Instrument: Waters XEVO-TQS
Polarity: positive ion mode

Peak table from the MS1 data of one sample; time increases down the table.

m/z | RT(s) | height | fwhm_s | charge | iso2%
317.812 | 522 | 3.3e6 | 18 | - | -
376.300 | 522 | 3.3e6 | 40 | - | -
244.194 | 522 | 3.3e6 | 16 | - | -
375.922 | 522 | 3.2e6 | 34 | - | -
318.379 | 522 | 3.2e6 | 20 | - | -
429.933 | 522 | 2.9e6 | 20 | - | -
263.418 | 524 | 1.0e7 | 14 | - | -
388.526 | 524 | 5.3e6 | 174 | - | -
263.544 | 524 | 4.8e6 | 14 | - | -
317.938 | 524 | 4.2e6 | 12 | - | -
346.174 | 524 | 3.6e6 | 134 | - | -
318.253 | 524 | 3.5e6 | 20 | - | -
375.165 | 524 | 3.1e6 | 12 | - | -
393.127 | 526 | 7.9e6 | 18 | - | -
393.001 | 526 | 7.4e6 | 12 | 2 | -
393.253 | 526 | 7.3e6 | 14 | - | -
393.064 | 526 | 6.3e6 | 42 | 2 | -
392.938 | 526 | 6.3e6 | 26 | - | -
392.875 | 526 | 6.3e6 | 18 | - | -
393.316 | 526 | 6.1e6 | 42 | - | -
393.190 | 526 | 6.1e6 | 24 | 2 | -
393.442 | 526 | 6.0e6 | 16 | - | -
392.749 | 526 | 5.6e6 | 26 | - | -
392.812 | 526 | 5.4e6 | 32 | - | -
393.379 | 526 | 5.3e6 | 50 | - | -
392.686 | 526 | 4.7e6 | 16 | - | -
376.174 | 526 | 4.0e6 | 44 | - | -
306.340 | 526 | 3.5e6 | 96 | - | -
189.104 | 526 | 2.8e6 | 42 | - | -
376.111 | 526 | 2.8e6 | 56 | - | -
348.442 | 526 | 2.7e6 | 20 | - | -
151.283 | 528 | 5.9e6 | 8 | - | -
408.820 | 528 | 4.0e6 | 20 | - | -
321.089 | 528 | 2.4e6 | 14 | - | -
375.228 | 528 | 2.4e6 | 30 | - | -
359.724 | 530 | 4.2e7 | 180 | - | -
459.932 | 530 | 4.4e6 | 150 | - | -
411.152 | 530 | 2.6e6 | 16 | - | -
299.218 | 530 | 2.6e6 | 24 | - | -
346.552 | 532 | 3.1e6 | 74 | - | -
